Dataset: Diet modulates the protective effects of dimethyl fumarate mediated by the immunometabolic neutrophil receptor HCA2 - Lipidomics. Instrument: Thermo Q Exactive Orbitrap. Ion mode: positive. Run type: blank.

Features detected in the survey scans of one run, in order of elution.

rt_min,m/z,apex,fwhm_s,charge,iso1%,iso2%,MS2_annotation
21.27,838.785,1.5e6,14,1,55,16,TG 49:0; C52H100O6 [M+NH4]+
21.27,843.740,6.8e5,16,1,58,19,
21.27,869.756,3.9e5,16,1,57,-,
21.27,2683.711,1.5e5,7,1,169,-,
21.27,1352.372,1.3e5,6,1,71,-,
21.27,2698.760,1.1e5,6,1,114,-,
21.27,2288.105,9.6e4,7,-,-,-,
21.27,2288.605,8.7e4,6,-,-,-,
21.27,961.844,6.0e4,9,-,-,-,
21.29,864.800,9.0e5,16,1,56,-,
21.29,890.817,3.8e5,16,1,63,-,
21.29,1389.381,1.4e5,7,1,70,-,
21.29,2362.626,8.9e4,9,-,-,-,
21.29,841.796,5.6e4,10,-,-,-,
21.31,2831.751,1.7e5,5,1,140,-,
21.31,689.674,1.6e5,61,1,47,-,
21.31,2773.776,1.1e5,6,1,109,-,
21.31,810.612,9.9e4,30,-,-,-,
21.31,1425.393,9.7e4,9,2,167,-,
21.31,916.834,9.4e4,14,1,80,-,
21.31,959.652,8.7e4,32,-,-,-,
21.31,674.687,7.2e4,61,-,-,-,
21.31,968.849,7.0e4,13,-,-,-,
21.31,1032.669,5.8e4,25,1,86,-,
21.34,663.455,3.4e5,418,-,-,-,
21.34,2909.765,3.2e5,7,-,-,-,
21.34,689.700,2.6e5,71,-,-,-,
21.34,1146.984,1.4e5,10,1,82,-,
21.34,718.737,1.3e5,71,1,36,-,
21.34,645.651,1.3e5,44,1,49,-,
21.34,593.569,9.0e4,241,-,-,-,
21.34,885.633,8.0e4,49,-,-,-,
21.34,1151.940,7.0e4,6,-,-,-,
21.37,930.849,3.0e5,16,1,62,-,
21.39,1500.411,2.5e5,5,2,93,-,
21.39,1502.408,1.3e5,7,-,-,-,
21.39,1502.908,8.7e4,5,-,-,-,
21.39,1015.851,8.2e4,18,1,71,-,
21.39,2981.785,6.9e4,5,-,-,-,
21.39,1507.935,6.7e4,5,-,-,-,
21.39,2983.785,6.5e4,7,-,-,-,
21.41,904.832,1.4e6,14,1,64,-,TG 54:2; C57H106O6 [M+NH4]+
21.41,909.788,7.5e5,12,1,53,-,
21.41,605.550,1.7e5,16,1,45,-,
21.41,1010.896,1.2e5,14,1,72,-,
21.41,1544.944,6.8e4,5,-,-,-,
21.41,869.840,6.2e4,81,-,-,-,
21.43,878.817,1.2e6,14,1,60,-,TG 52:1; C55H104O6 [M+NH4]+
21.43,857.757,9.3e5,11,1,54,18,
21.43,883.772,6.2e5,12,1,61,-,
21.43,579.534,2.7e5,21,1,44,-,
21.43,935.804,1.4e5,16,1,71,-,
21.43,1536.417,1.1e5,7,2,145,-,
21.45,852.802,1.8e6,11,1,56,17,
21.45,717.707,1.4e5,64,-,-,-,
21.45,1573.430,1.3e5,6,2,152,-,
21.45,1618.462,7.1e4,7,2,123,-,
21.48,1611.439,2.5e5,8,2,111,-,
21.48,785.755,7.4e4,84,-,-,-,
21.48,1614.933,7.0e4,5,-,-,-,
21.48,1655.971,6.3e4,7,-,-,-,
21.50,1647.447,1.2e5,6,2,183,-,
21.50,1692.479,9.5e4,6,-,-,-,
21.50,982.864,9.3e4,18,1,63,-,
21.50,958.650,8.5e4,45,-,-,-,
21.50,1692.983,7.9e4,6,-,-,-,
21.52,1684.458,1.7e5,6,2,118,-,
21.52,1729.489,1.0e5,6,1,104,-,
21.52,1730.992,9.0e4,7,-,-,-,
21.52,757.723,8.5e4,88,-,-,-,
21.55,1721.467,1.7e5,6,2,153,-,
21.55,745.738,1.1e5,62,-,-,-,
21.55,1767.998,1.0e5,5,-,-,-,
21.55,1766.501,8.8e4,6,1,125,-,
21.55,838.645,7.2e4,46,1,82,-,
21.57,866.818,5.5e5,14,1,63,19,
21.57,871.773,2.4e5,15,1,72,20,
21.57,1758.476,1.9e5,6,2,153,-,
21.57,1841.517,1.5e5,6,-,-,-,
21.57,897.789,1.5e5,17,-,-,-,
21.57,579.515,7.9e4,141,1,45,-,
21.57,719.671,7.0e4,60,-,-,-,
21.60,892.833,3.6e5,17,1,65,-,
21.60,1796.984,3.6e5,6,-,-,-,
21.60,1798.982,2.2e5,6,-,-,-,
21.60,1799.483,1.4e5,6,1,47,-,
21.60,1878.031,1.0e5,6,1,93,-,
21.60,1877.528,1.0e5,9,1,110,90,
21.60,523.452,6.4e4,103,-,-,-,
21.60,1794.987,6.3e4,5,2,238,-,
21.62,1832.494,1.7e5,8,2,155,-,
21.62,910.869,1.0e5,20,-,-,-,
21.62,1916.535,9.9e4,7,1,75,-,
21.62,1917.037,8.6e4,5,-,-,-,
21.62,996.881,5.9e4,12,-,-,-,
21.62,1914.036,5.4e4,5,2,180,-,
21.64,1870.002,2.8e5,5,2,152,-,
21.64,923.806,9.9e4,15,-,-,-,
21.64,551.483,9.3e4,132,-,-,-,
21.64,1869.004,7.0e4,7,-,-,-,
21.64,746.741,6.6e4,60,-,-,-,
21.66,918.850,2.0e5,15,1,73,-,
21.66,1906.514,1.8e5,7,2,171,-,
21.66,1988.555,1.1e5,5,2,119,-,
21.66,1912.010,8.6e4,5,-,-,-,
21.66,2025.062,7.6e4,5,2,184,-,
21.66,481.444,7.4e4,197,-,-,-,
21.66,2029.064,6.9e4,5,-,-,-,
21.68,1943.522,1.9e5,5,2,175,-,
21.68,2063.076,1.6e5,5,1,100,86,
21.68,773.768,1.0e5,75,-,-,-,
21.68,276.196,9.6e4,592,-,-,-,
21.68,912.663,9.2e4,48,1,63,-,
21.71,906.849,1.0e6,14,1,56,-,
21.71,911.804,4.3e5,14,1,59,-,
21.71,1981.531,3.4e5,7,2,152,-,
21.71,1981.031,3.0e5,6,1,177,-,
21.71,1985.028,2.5e5,6,-,-,-,
21.71,937.820,2.0e5,15,1,68,-,
21.71,664.458,1.7e5,367,-,-,-,
21.71,673.683,1.4e5,56,-,-,-,
21.71,338.342,1.3e5,726,-,-,-,
21.71,2100.083,1.3e5,7,1,132,-,
21.71,746.768,1.2e5,65,-,-,-,
21.71,2137.091,1.2e5,11,2,158,-,
21.71,2099.580,1.1e5,9,-,-,-,
21.71,341.108,8.3e4,166,-,-,-,
21.71,971.934,7.1e4,95,-,-,-,
21.71,953.923,6.5e4,80,-,-,-,
21.71,1521.976,6.1e4,194,-,-,-,
21.71,580.538,6.0e4,7,-,-,-,
21.71,786.813,6.0e4,83,-,-,-,
21.73,880.833,1.5e6,10,1,62,19,
21.73,885.788,6.3e5,10,1,55,21,
21.73,932.864,4.8e5,14,1,66,-,
21.73,2018.040,3.2e5,6,2,141,-,
21.73,2212.611,2.2e5,4,-,-,-,
21.73,2054.550,2.2e5,7,2,181,-,
21.73,2212.110,2.0e5,6,1,86,-,
21.73,2022.535,1.8e5,6,-,-,-,
21.73,607.566,1.6e5,24,1,52,-,
21.73,2173.602,1.3e5,4,-,-,-,
21.73,908.976,9.9e4,142,-,-,-,
21.73,993.073,8.3e4,217,-,-,-,
21.73,829.832,7.7e4,90,-,-,-,
21.73,813.786,7.4e4,55,-,-,-,
21.73,897.865,7.1e4,83,-,-,-,
21.75,2092.559,3.6e5,6,2,132,-,
21.75,958.879,1.4e5,15,1,58,-,
21.75,2091.559,1.4e5,6,-,-,-,
21.75,2286.633,1.4e5,7,1,97,-,
21.75,701.715,1.2e5,65,1,56,-,
21.75,2247.622,8.0e4,6,-,-,-,
21.75,963.834,6.2e4,11,-,-,-,
21.75,299.061,6.1e4,122,-,-,-,
21.75,940.695,5.9e4,45,1,83,-,
21.75,986.682,5.8e4,48,1,91,-,
21.75,1001.983,5.7e4,93,-,-,-,
21.78,2166.579,5.0e5,6,1,153,-,
21.78,901.893,3.3e5,80,1,64,-,
21.78,929.925,3.1e5,99,-,-,-,
21.78,2323.135,1.9e5,6,-,-,-,
21.78,2128.568,1.8e5,6,2,155,-,
21.78,339.154,1.6e5,680,-,-,-,
21.78,773.795,1.6e5,69,-,-,-,
21.78,509.476,1.3e5,214,-,-,-,
21.78,858.870,1.1e5,84,-,-,-,
21.78,565.538,8.6e4,312,-,-,-,
21.78,2321.636,8.2e4,7,1,181,-,
21.78,869.904,7.3e4,152,-,-,-,
21.78,758.726,5.8e4,66,-,-,-,
21.78,1028.003,5.6e4,115,-,-,-,
21.80,2167.078,5.8e5,7,2,133,-,
21.80,2203.090,2.0e5,6,2,136,-,
21.80,829.858,7.9e4,111,1,77,-,
21.80,880.944,7.6e4,124,-,-,-,
21.80,1012.004,7.2e4,179,-,-,-,
21.80,866.676,6.5e4,46,-,-,-,
21.80,473.399,5.9e4,189,-,-,-,
21.80,915.873,5.6e4,67,-,-,-,
21.83,2279.105,7.4e5,7,1,90,-,
21.83,2278.605,6.7e5,7,1,102,-,
21.83,2240.097,2.4e5,7,2,170,-,
21.83,717.733,2.2e5,79,-,-,-,
21.83,2471.178,1.9e5,4,1,105,-,
21.83,745.765,1.8e5,87,-,-,-,
21.83,2471.674,1.7e5,4,-,-,-,
21.83,927.908,1.2e5,113,1,60,-,
21.83,937.008,1.1e5,160,1,69,-,
21.83,802.829,1.1e5,55,-,-,-,
21.83,2433.671,1.1e5,7,1,149,-,
21.83,2433.164,1.0e5,7,1,131,-,
21.83,757.779,1.0e5,83,-,-,-,
21.83,801.800,8.5e4,71,-,-,-,
21.83,871.844,8.2e4,82,1,58,-,
21.83,909.978,7.7e4,139,-,-,-,
21.83,931.931,7.5e4,107,-,-,-,
21.83,2396.152,7.3e4,7,1,149,-,
21.83,917.885,7.1e4,67,-,-,-,
21.83,956.945,6.4e4,113,-,-,-,
21.83,1014.714,5.7e4,37,-,-,-,
21.85,894.849,5.0e5,14,1,62,17,
21.85,920.867,4.2e5,13,1,73,-,
21.85,899.806,2.0e5,12,-,-,-,
21.85,2546.692,1.2e5,7,-,-,-,
21.85,537.507,1.1e5,232,-,-,-,
21.85,2545.198,9.0e4,7,1,111,-,
21.85,813.842,8.5e4,127,1,54,-,
21.85,903.898,7.5e4,76,-,-,-,
21.87,946.880,2.4e5,14,1,72,-,
21.87,2314.616,2.3e5,7,2,151,-,
21.87,2314.116,1.9e5,5,1,184,-,
21.87,925.820,1.8e5,14,1,72,-,
21.87,2620.215,1.3e5,8,-,-,-,
21.87,729.746,1.3e5,74,1,50,-,
21.87,2350.624,1.1e5,6,2,211,-,
21.87,2583.698,1.1e5,6,1,60,-,
21.87,2581.708,1.1e5,6,-,-,-,
21.87,939.948,8.9e4,157,-,-,-,
21.87,887.907,8.8e4,110,-,-,-,
21.87,900.880,6.7e4,84,-,-,-,
21.87,897.936,6.6e4,157,-,-,-,
21.87,859.877,6.2e4,83,-,-,-,
21.90,2390.132,5.4e5,6,-,-,-,
21.90,2389.634,4.6e5,6,1,117,97,
21.90,957.957,2.5e5,116,1,71,-,
21.90,985.989,2.3e5,130,-,-,-,
21.90,930.927,2.1e5,101,-,-,-,
21.90,2425.143,1.5e5,6,2,183,-,
21.90,955.940,1.1e5,117,-,-,-,
21.90,951.837,1.1e5,14,1,66,-,
21.90,983.972,8.7e4,159,1,71,-,
21.90,911.916,7.7e4,155,1,69,-,
21.90,973.950,7.7e4,80,-,-,-,
21.90,881.946,6.3e4,107,-,-,-,
21.90,1016.028,5.5e4,130,-,-,-,
21.90,972.895,5.4e4,10,-,-,-,
21.92,873.861,2.1e5,54,1,61,-,
21.92,2462.154,1.3e5,4,2,169,-,
21.92,945.918,8.8e4,71,-,-,-,
21.92,2767.748,8.3e4,8,-,-,-,
21.92,996.013,6.8e4,142,-,-,-,
21.92,967.980,6.0e4,200,-,-,-,
21.92,1021.105,6.0e4,234,1,73,-,
21.94,2503.162,3.5e5,5,-,-,-,
21.94,2536.676,1.7e5,5,2,168,-,
21.94,774.797,1.0e5,73,-,-,-,
21.94,2505.163,9.3e4,8,-,-,-,
21.94,965.038,8.2e4,195,1,85,-,
21.94,841.874,6.8e4,146,-,-,-,
21.97,857.864,1.9e5,94,-,-,-,
21.97,801.826,1.1e5,70,-,-,-,
21.97,2573.685,8.9e4,7,2,189,-,
21.97,2579.181,7.8e4,5,-,-,-,
21.99,913.822,4.6e5,11,1,57,20,
21.99,2610.696,1.0e5,5,2,162,-,
22.01,908.865,1.1e6,12,1,62,20,
22.01,960.896,3.1e5,15,1,66,-,
22.01,965.852,1.3e5,13,1,61,-,
22.01,2648.204,1.2e5,7,2,187,-,
22.01,475.130,9.6e4,757,-,-,-,
22.01,2684.708,7.7e4,7,1,208,-,
22.01,994.075,5.8e4,211,-,-,-,
22.03,934.882,5.3e5,13,1,63,-,
22.03,939.836,2.3e5,13,1,68,-,
22.03,2685.215,9.6e4,8,2,167,-,
22.03,986.910,7.4e4,18,1,90,-,
22.05,2761.230,2.6e5,7,1,85,61,
22.05,2796.741,2.0e5,5,1,136,-,
22.05,2759.733,1.8e5,4,1,114,-,
22.05,2796.241,1.2e5,5,1,195,-,
22.05,2759.234,1.1e5,5,-,-,-,
22.05,2763.726,1.1e5,5,-,-,-,
22.05,943.904,7.2e4,69,-,-,-,
22.05,883.885,7.0e4,104,-,-,-,
22.05,2721.722,6.5e4,5,2,168,-,
22.07,2834.752,1.7e5,5,1,114,89,
22.07,2837.249,1.3e5,5,1,66,-,
22.07,2833.256,8.7e4,5,1,176,-,
22.07,758.782,5.6e4,85,-,-,-,
22.10,2871.764,1.8e5,7,1,106,81,
22.10,2871.265,1.3e5,7,1,152,-,
22.10,2907.772,1.3e5,5,1,122,-,
22.10,999.971,6.6e4,103,-,-,-,
22.12,922.882,5.0e5,14,1,62,22,
22.12,948.898,3.4e5,12,1,69,-,
22.12,927.839,2.0e5,14,1,73,23,
22.12,953.853,1.5e5,12,1,62,-,
22.12,2908.271,1.3e5,7,1,152,-,
22.12,974.912,1.3e5,14,1,86,-,
22.12,2945.282,9.4e4,5,1,137,-,
22.12,979.869,6.9e4,12,1,72,-,
22.12,959.963,6.8e4,124,-,-,-,
22.14,899.877,1.1e5,85,-,-,-,
22.14,2944.779,9.3e4,5,1,144,-,
22.21,869.848,7.8e4,417,-,-,-,
22.23,785.810,7.7e4,135,-,-,-,
22.28,936.899,6.4e5,12,1,59,19,
22.28,941.855,2.5e5,11,1,66,22,
22.28,988.929,1.4e5,14,1,72,-,
22.28,993.884,6.4e4,14,1,54,-,
22.30,962.915,2.6e5,14,1,69,-,
22.30,967.870,1.2e5,14,1,62,-,
22.37,1002.943,6.7e4,15,1,72,-,
22.39,976.929,1.4e5,15,1,71,-,
22.39,981.886,5.9e4,13,1,59,-,
22.42,950.914,3.1e5,15,1,67,27,
22.42,955.870,1.5e5,13,1,62,19,
22.42,1040.037,5.7e4,194,-,-,-,
22.48,434.901,6.7e4,1116,-,-,-,
22.50,886.899,2.0e5,120,-,-,-,
22.53,1016.960,6.7e4,13,1,65,-,
22.55,990.945,8.5e4,17,1,65,-,
22.57,964.930,2.9e5,13,1,66,24,
22.57,969.885,1.3e5,11,1,61,-,
22.64,978.945,1.2e5,15,1,76,-,
22.73,983.898,5.4e4,13,-,-,-,
22.79,987.996,6.1e4,126,-,-,-,
22.81,1015.024,1.2e5,156,-,-,-,
22.86,913.929,3.7e5,138,1,67,29,
22.88,969.994,2.8e5,187,-,-,-,
22.88,992.960,1.7e5,9,1,68,24,
22.88,997.914,7.7e4,9,1,70,-,
22.90,941.962,3.4e5,159,-,-,-,
22.93,885.896,3.0e5,127,-,-,-,
22.93,1014.021,1.8e5,151,-,-,-,
22.93,986.992,1.5e5,126,-,-,-,
23.10,788.855,6.2e4,896,-,-,-,
23.19,1025.947,1.4e5,9,1,62,26,
23.21,1020.993,2.7e5,9,1,69,25,
23.24,970.997,2.0e5,187,-,-,-,
23.28,942.965,2.3e5,159,1,42,-,
23.39,1042.053,1.2e5,182,-,-,-,
23.53,972.003,8.1e4,170,-,-,-,
23.53,1071.088,6.5e4,197,-,-,-,
23.55,488.873,8.9e4,1116,-,-,-,
23.67,1070.085,8.9e4,204,-,-,-,
23.69,1043.056,8.9e4,168,-,-,-,
23.73,998.026,2.1e5,208,1,74,33,
23.73,692.836,1.2e5,936,-,-,-,
23.76,1098.118,6.2e4,230,-,-,-,
24.12,1026.058,1.6e5,252,-,-,-,
24.39,1055.094,8.5e4,277,-,-,-,
24.39,720.867,5.8e4,921,-,-,-,
24.44,556.861,1.1e5,1073,-,-,-,
24.44,638.864,1.1e5,929,-,-,-,
24.46,1027.062,1.1e5,238,1,44,-,
24.46,570.876,1.0e5,933,-,-,-,
24.46,502.889,8.7e4,1087,-,-,-,
24.55,1083.126,5.9e4,321,-,-,-,
24.69,1054.091,1.1e5,287,-,-,-,
24.76,1082.122,7.8e4,332,-,-,-,
24.80,420.885,6.9e4,1112,-,-,-,
24.96,706.852,1.2e5,918,-,-,-,
24.96,774.839,1.2e5,897,-,-,-,
24.98,856.843,7.1e4,949,-,-,-,
26.35,842.827,1.1e5,933,-,-,-,
27.78,760.824,9.6e4,922,-,-,-,
27.92,896.801,8.3e4,864,-,-,-,
28.89,978.803,1.0e5,889,-,-,-,
28.89,1114.778,6.8e4,832,-,-,-,
29.08,964.787,7.3e4,844,-,-,-,
29.17,316.188,3.1e5,1084,-,-,-,
29.62,317.192,6.3e4,962,-,-,-,
29.62,1032.774,5.9e4,704,-,-,-,
30.03,686.440,5.6e4,878,-,-,-,
30.40,583.880,5.7e4,922,-,-,-,
31.04,705.656,6.1e4,655,-,-,-,
31.10,910.816,1.1e5,871,1,24,-,
31.10,719.855,5.5e4,824,-,-,-,
31.12,677.625,7.5e4,724,-,-,-,
31.26,992.819,7.5e4,857,-,-,-,
31.72,466.452,5.7e4,827,-,-,-,
31.76,621.562,1.4e5,739,-,-,-,
32.40,594.534,7.6e4,696,-,-,-,
32.94,624.848,1.1e5,932,-,-,-,
33.15,1046.790,8.3e4,854,-,-,-,
33.26,1060.806,6.4e4,852,-,-,-,
33.28,637.558,5.6e4,828,-,-,-,
33.32,924.830,7.6e4,864,-,-,-,
33.60,609.526,7.9e4,835,-,-,-,
33.95,565.500,1.1e5,740,-,-,-,
33.97,622.565,6.8e4,723,-,-,-,
34.04,828.811,8.7e4,933,-,-,-,
34.07,581.495,5.5e4,821,-,-,-,
34.23,465.449,1.7e5,811,-,-,-,
34.29,550.546,1.1e5,738,-,-,-,
34.31,593.531,1.7e5,743,-,-,-,
34.31,649.593,1.1e5,733,-,-,-,
34.92,606.609,8.0e4,724,-,-,-,
35.07,733.871,5.8e4,883,-,-,-,
35.16,549.543,2.3e5,771,-,-,-,
35.16,587.915,1.2e5,10,-,-,-,
35.16,555.926,5.6e4,16,-,-,-,
35.20,575.520,5.4e4,605,-,-,-,
35.22,720.741,1.0e5,362,-,-,-,
35.32,1005.824,5.6e4,847,-,-,-,
35.34,566.569,1.2e5,404,-,-,-,
35.34,494.483,1.0e5,774,-,-,-,
35.39,636.648,2.4e5,373,-,-,-,
